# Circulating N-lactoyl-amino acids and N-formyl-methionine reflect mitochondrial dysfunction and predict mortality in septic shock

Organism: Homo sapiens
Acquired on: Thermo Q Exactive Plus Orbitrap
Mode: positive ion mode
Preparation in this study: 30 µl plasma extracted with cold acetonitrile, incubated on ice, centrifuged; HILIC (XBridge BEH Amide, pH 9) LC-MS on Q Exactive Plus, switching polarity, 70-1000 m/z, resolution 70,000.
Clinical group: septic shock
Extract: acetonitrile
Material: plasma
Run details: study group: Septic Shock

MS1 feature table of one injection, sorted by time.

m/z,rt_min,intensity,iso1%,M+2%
168.065,5.12,9.9e4,-,-
283.116,5.12,9.8e4,-,-
203.102,5.12,9.7e4,-,-
115.087,5.12,9.2e4,-,-
217.118,5.12,8.7e4,-,-
220.021,5.12,7.9e4,-,-
224.095,5.12,7.6e4,-,-
477.213,5.12,5.8e4,-,-
88.058,5.12,4.5e4,-,-
185.092,5.12,4.3e4,-,-
111.055,5.14,9.1e5,-,-
150.077,5.14,5.2e5,-,-
123.044,5.14,4.0e5,-,-
114.055,5.14,3.4e5,-,-
133.061,5.14,3.1e5,-,-
186.076,5.14,3.0e5,-,-
119.016,5.14,2.9e5,-,-
221.113,5.14,2.9e5,-,-
133.032,5.14,2.7e5,-,-
197.053,5.14,2.7e5,-,-
239.106,5.14,2.4e5,-,-
331.128,5.14,2.0e5,-,-
339.038,5.14,1.9e5,-,-
146.081,5.14,1.8e5,-,-
96.044,5.14,1.4e5,-,-
155.043,5.14,1.3e5,-,-
392.166,5.14,1.3e5,-,-
337.142,5.14,1.3e5,-,-
210.073,5.14,1.1e5,-,-
304.079,5.14,1.1e5,-,-
786.600,5.14,9.9e4,50,-
95.049,5.14,9.8e4,-,-
87.044,5.14,9.7e4,-,-
175.119,5.14,9.6e4,-,-
519.101,5.14,9.1e4,-,-
113.071,5.14,9.0e4,-,-
227.103,5.14,8.3e4,-,-
202.101,5.14,7.8e4,-,-
591.314,5.14,7.7e4,-,-
161.092,5.16,9.1e5,-,-
145.050,5.16,8.1e5,-,-
123.055,5.16,6.9e5,-,-
151.070,5.16,4.5e5,-,-
97.028,5.16,4.5e5,-,-
163.060,5.16,4.4e5,-,-
127.039,5.16,4.4e5,-,-
168.096,5.16,3.8e5,-,-
334.093,5.16,3.8e5,-,-
102.045,5.16,2.7e5,-,-
82.945,5.16,2.2e5,-,-
340.113,5.16,2.1e5,-,-
782.568,5.16,1.9e5,-,-
109.029,5.16,1.8e5,-,-
169.080,5.16,1.8e5,-,-
203.114,5.16,1.8e5,-,-
175.071,5.16,1.7e5,-,-
158.045,5.16,1.1e5,-,-
184.072,5.16,8.6e4,-,-
177.033,5.16,8.1e4,-,-
238.074,5.16,7.8e4,-,-
386.145,5.16,7.8e4,-,-
142.050,5.16,6.9e4,-,-
408.179,5.16,5.2e4,-,-
162.076,5.18,8.6e5,7,-
89.042,5.18,5.7e5,-,-
317.056,5.18,5.6e5,-,-
479.202,5.18,4.5e5,29,-
144.066,5.18,4.0e5,-,-
414.053,5.18,3.8e5,-,-
209.092,5.18,2.7e5,-,-
133.059,5.18,1.7e5,-,-
272.099,5.18,1.3e5,-,-
246.145,5.18,1.2e5,-,-
128.107,5.18,1.2e5,-,-
205.097,5.18,1.1e5,-,-
185.103,5.18,1.0e5,-,-
293.098,5.18,1.0e5,-,-
477.186,5.18,7.6e4,-,-
133.097,5.18,6.8e4,-,-
218.139,5.18,6.8e4,-,-
808.582,5.18,6.1e4,-,-
214.118,5.18,6.1e4,-,-
139.087,5.18,5.9e4,-,-
157.054,5.18,5.8e4,-,-
415.132,5.18,5.7e4,-,-
221.092,5.18,5.7e4,-,-
158.058,5.18,5.5e4,-,-
73.076,5.18,3.8e4,-,-
80.049,5.20,6.9e5,8,-
269.074,5.20,2.8e5,-,-
235.092,5.20,1.7e5,-,-
188.092,5.20,1.2e5,-,-
246.170,5.20,1.2e5,-,-
281.164,5.20,1.1e5,-,-
281.113,5.20,9.9e4,-,-
106.050,5.20,9.8e4,-,-
365.105,5.20,9.3e4,-,-
371.125,5.20,8.3e4,-,-
409.112,5.20,7.2e4,-,-
232.118,5.20,6.4e4,-,-
223.081,5.20,4.0e4,-,-
257.074,5.22,7.5e5,9,-
277.089,5.22,5.4e5,-,-
276.070,5.22,5.2e5,-,-
201.030,5.22,4.5e5,-,-
259.005,5.22,1.9e5,-,-
179.048,5.22,1.7e5,-,-
574.084,5.22,7.8e4,-,-
79.042,5.22,6.9e4,-,-
153.066,5.22,4.3e4,-,-
112.051,5.24,4.5e5,-,-
758.194,5.24,4.1e5,49,-
142.086,5.24,2.4e5,-,-
283.140,5.24,2.1e5,-,-
396.038,5.24,2.0e5,-,-
254.099,5.24,1.8e5,-,-
164.092,5.24,1.4e5,-,-
294.080,5.24,1.1e5,-,-
313.046,5.24,1.0e5,-,-
402.053,5.24,9.6e4,-,-
82.065,5.24,7.8e4,-,-
100.039,5.24,7.7e4,-,-
208.088,5.24,7.0e4,-,-
187.108,5.24,5.7e4,-,-
330.097,5.24,5.1e4,-,-
172.072,5.24,3.9e4,-,-
146.092,5.26,8.8e5,-,-
413.141,5.26,8.8e5,20,-
162.112,5.26,6.5e5,-,-
372.136,5.26,6.5e5,-,-
127.050,5.26,6.1e5,-,-
343.093,5.26,5.8e5,-,-
245.083,5.26,4.6e5,-,-
132.077,5.26,4.0e5,-,-
205.118,5.26,3.6e5,-,-
191.103,5.26,3.0e5,-,-
156.077,5.26,2.8e5,-,-
215.139,5.26,2.7e5,13,-
202.069,5.26,2.3e5,-,-
343.063,5.26,2.3e5,-,-
202.082,5.26,2.2e5,-,-
307.026,5.26,1.8e5,-,-
147.113,5.26,1.8e5,-,-
81.045,5.26,1.7e5,-,-
190.107,5.26,1.6e5,-,-
271.092,5.26,1.6e5,-,-
170.092,5.26,1.6e5,-,-
759.572,5.26,1.5e5,-,-
359.046,5.26,1.4e5,-,-
307.138,5.26,1.3e5,-,-
249.085,5.26,1.3e5,-,-
281.099,5.26,1.2e5,-,-
161.038,5.26,1.1e5,-,-
349.150,5.26,1.1e5,-,-
124.039,5.26,1.0e5,-,-
110.060,5.26,9.3e4,-,-
136.062,5.26,9.1e4,-,-
194.102,5.26,8.9e4,-,-
169.097,5.26,7.3e4,-,-
258.109,5.26,7.1e4,-,-
386.124,5.26,6.3e4,-,-
227.139,5.26,6.2e4,-,-
306.030,5.26,4.2e4,-,-
155.081,5.26,3.9e4,-,-
172.097,5.26,3.8e4,-,-
396.108,5.28,8.5e5,-,-
245.161,5.28,5.3e5,-,-
191.017,5.28,5.0e5,-,-
285.156,5.28,4.6e5,-,-
120.066,5.28,3.1e5,-,-
262.128,5.28,2.7e5,-,-
157.097,5.28,2.4e5,-,-
298.101,5.28,2.2e5,-,-
110.071,5.28,2.1e5,-,-
520.232,5.28,1.9e5,-,-
210.062,5.28,1.8e5,-,-
564.222,5.28,1.6e5,-,-
337.064,5.28,1.6e5,-,-
321.111,5.28,1.4e5,-,-
334.139,5.28,1.4e5,-,-
265.031,5.28,1.3e5,-,-
268.148,5.28,1.2e5,-,-
304.157,5.28,1.1e5,-,-
170.033,5.28,8.9e4,-,-
267.120,5.28,8.1e4,-,-
76.076,5.28,7.7e4,-,-
72.044,5.28,6.3e4,-,-
145.061,5.28,5.5e4,-,-
243.134,5.28,5.2e4,-,-
444.152,5.28,4.8e4,-,-
192.102,5.28,4.3e4,-,-
97.076,5.28,4.2e4,-,-
134.081,5.30,7.0e5,-,-
285.119,5.30,3.6e5,-,-
102.055,5.30,2.2e5,-,-
329.078,5.30,1.9e5,-,-
453.151,5.30,1.6e5,-,-
228.098,5.30,9.2e4,-,-
417.198,5.32,8.4e5,18,-
233.063,5.32,7.5e5,-,-
346.222,5.32,2.2e5,-,-
267.109,5.32,2.1e5,-,-
469.245,5.32,6.8e4,-,-
176.128,5.32,6.2e4,-,-
226.155,5.32,5.6e4,-,-
116.107,5.32,5.5e4,-,-
212.999,5.34,7.1e5,-,-
88.076,5.34,5.0e5,-,-
161.092,5.34,4.5e5,-,-
230.186,5.34,3.7e5,11,-
93.065,5.34,3.6e5,-,-
318.095,5.34,2.6e5,-,-
75.055,5.34,1.9e5,-,-
344.207,5.34,1.8e5,-,-
324.115,5.34,1.6e5,-,-
99.055,5.34,1.6e5,-,-
279.048,5.34,1.2e5,-,-
175.144,5.34,8.6e4,-,-
104.992,5.34,7.0e4,-,-
187.144,5.34,6.0e4,-,-
190.119,5.34,4.4e4,-,-
225.047,5.36,6.4e5,-,-
244.947,5.36,6.1e5,-,-
86.060,5.36,5.2e5,-,-
160.097,5.36,4.0e5,-,-
245.107,5.36,2.8e5,-,-
218.042,5.36,1.8e5,-,-
375.098,5.36,1.7e5,-,-
402.098,5.36,5.5e4,-,-
137.943,5.38,2.7e5,-,-
122.096,5.38,3.3e4,-,-
176.865,5.40,2.7e5,-,-
414.744,5.40,2.1e5,-,-
162.899,5.40,2.1e5,-,-
198.053,5.40,1.9e5,-,-
476.744,5.40,1.7e5,-,-
112.896,5.42,7.8e5,-,-
277.959,5.42,7.2e5,-,-
104.107,5.42,6.9e5,-,-
375.936,5.42,5.9e5,-,-
412.764,5.42,4.4e5,-,-
274.910,5.42,3.6e5,-,-
267.111,5.42,3.4e5,-,-
181.980,5.42,3.2e5,-,-
242.079,5.42,2.5e5,-,-
474.764,5.42,2.3e5,-,-
414.762,5.42,1.7e5,-,-
232.074,5.42,1.5e5,-,-
158.040,5.42,1.5e5,-,-
670.715,5.42,1.4e5,-,-
218.993,5.42,1.4e5,-,-
572.741,5.42,1.3e5,-,-
378.786,5.42,1.3e5,-,-
314.845,5.42,1.2e5,-,-
157.046,5.42,1.1e5,-,-
476.762,5.42,1.0e5,-,-
534.785,5.42,8.7e4,-,-
148.940,5.42,8.5e4,-,-
574.720,5.42,7.9e4,-,-
304.061,5.42,6.1e4,-,-
796.523,5.42,6.0e4,-,-
472.785,5.44,7.0e5,-,-
332.817,5.44,5.7e5,-,-
256.982,5.44,3.8e5,-,-
570.761,5.44,3.5e5,-,-
608.718,5.44,3.0e5,-,-
98.926,5.44,2.5e5,-,-
86.909,5.44,2.2e5,-,-
510.741,5.44,1.5e5,-,-
658.705,5.44,1.3e5,-,-
191.982,5.44,1.3e5,-,-
552.809,5.44,1.2e5,-,-
528.771,5.44,1.1e5,-,-
182.058,5.44,1.1e5,-,-
634.761,5.44,1.0e5,-,-
176.863,5.44,1.0e5,-,-
584.814,5.46,7.9e5,-,-
374.809,5.46,7.2e5,-,-
414.897,5.46,6.6e5,-,-
276.850,5.46,5.2e5,-,-
630.781,5.46,5.2e5,-,-
294.879,5.46,4.4e5,-,-
388.860,5.46,4.3e5,-,-
586.812,5.46,4.2e5,-,-
804.671,5.46,4.0e5,-,-
668.736,5.46,3.7e5,33,71
474.783,5.46,3.6e5,-,-
121.923,5.46,3.5e5,-,-
214.084,5.46,3.5e5,-,-
610.851,5.46,3.4e5,-,-
376.806,5.46,3.4e5,-,-
532.806,5.46,3.1e5,-,-
109.917,5.46,3.0e5,-,-
706.693,5.46,2.9e5,44,59
670.757,5.46,2.7e5,-,-
514.832,5.46,2.6e5,-,-
618.770,5.46,2.6e5,-,-
637.739,5.46,2.6e5,-,-
624.749,5.46,2.6e5,-,-
263.002,5.46,2.5e5,-,-
686.727,5.46,2.4e5,-,-
138.932,5.46,2.4e5,-,-
474.802,5.46,2.4e5,-,-
220.941,5.46,2.2e5,-,-
416.855,5.46,2.2e5,-,-
356.855,5.46,2.2e5,-,-
610.717,5.46,2.1e5,-,-
688.722,5.46,2.1e5,-,-
617.770,5.46,2.0e5,-,-
638.738,5.46,2.0e5,-,-
717.742,5.46,1.9e5,-,-
454.832,5.46,1.9e5,-,-
124.923,5.46,1.9e5,-,-
588.751,5.46,1.8e5,-,-
572.760,5.46,1.8e5,-,-
526.772,5.46,1.7e5,-,-
903.647,5.46,1.6e5,-,-
612.849,5.46,1.4e5,-,-
708.827,5.46,1.4e5,-,-
276.867,5.46,1.4e5,-,-
434.850,5.46,1.3e5,-,-
722.726,5.46,1.3e5,-,-
650.786,5.46,1.3e5,-,-
123.920,5.46,1.3e5,-,-
757.676,5.46,1.1e5,-,-
855.653,5.46,9.9e4,-,-
574.740,5.46,9.6e4,-,-
614.807,5.46,9.2e4,-,-
392.967,5.46,8.5e4,-,-
278.848,5.46,8.2e4,-,-
566.707,5.46,6.8e4,-,-
456.830,5.46,6.0e4,-,-
862.714,5.48,9.0e5,45,77
630.822,5.48,8.8e5,14,-
434.866,5.48,7.8e5,-,-
220.901,5.48,6.3e5,-,-
960.691,5.48,6.2e5,24,76
194.905,5.48,5.3e5,-,-
512.874,5.48,4.9e5,-,-
428.795,5.48,4.7e5,-,-
716.747,5.48,4.5e5,-,-
736.713,5.48,4.4e5,46,-
920.756,5.48,4.1e5,-,-
376.824,5.48,3.9e5,-,-
768.714,5.48,3.6e5,-,-
728.800,5.48,3.4e5,-,-
687.727,5.48,3.2e5,-,-
166.951,5.48,3.2e5,-,-
922.753,5.48,3.1e5,-,-
169.961,5.48,2.7e5,-,-
632.781,5.48,2.7e5,-,-
432.851,5.48,2.6e5,-,-
308.849,5.48,2.5e5,-,-
826.774,5.48,2.4e5,-,-
715.748,5.48,2.4e5,-,-
806.669,5.48,2.4e5,-,-
416.895,5.48,2.3e5,-,-
883.679,5.48,2.1e5,-,-
835.687,5.48,2.0e5,-,-
534.804,5.48,1.8e5,-,-
612.810,5.48,1.7e5,-,-
390.858,5.48,1.6e5,-,-
182.888,5.48,1.6e5,-,-
79.990,5.48,1.6e5,-,-
514.872,5.48,1.6e5,-,-
572.780,5.48,1.6e5,-,-
83.222,5.48,1.5e5,-,-
902.648,5.48,1.3e5,-,-
355.012,5.48,1.3e5,-,-
222.899,5.48,1.2e5,-,-
490.833,5.48,9.5e4,-,-
358.813,5.48,9.5e4,-,-
588.810,5.48,9.2e4,-,-
112.896,5.50,8.3e5,-,-
77.927,5.50,4.8e5,-,-
265.035,5.50,2.9e5,-,-
138.933,5.50,2.7e5,-,-
236.903,5.50,2.0e5,-,-
683.773,5.50,1.5e5,-,-
639.735,5.50,1.4e5,-,-
121.916,5.50,1.3e5,-,-
315.879,5.50,1.2e5,-,-
96.934,5.50,8.1e4,-,-
476.781,5.50,6.9e4,-,-
207.978,5.52,6.1e5,-,-
84.911,5.52,5.4e5,-,-
756.838,5.52,4.8e5,-,-
368.926,5.52,3.0e5,-,-
136.922,5.52,3.0e5,-,-
796.774,5.52,2.9e5,-,-
496.941,5.52,2.8e5,-,-
753.828,5.52,2.7e5,-,-
695.785,5.52,2.5e5,-,-
894.750,5.52,2.5e5,-,-
854.815,5.52,2.5e5,-,-
758.839,5.52,2.4e5,-,-
234.933,5.52,2.3e5,-,-
662.860,5.52,2.0e5,-,-
616.850,5.52,1.6e5,-,-
856.811,5.52,1.5e5,-,-
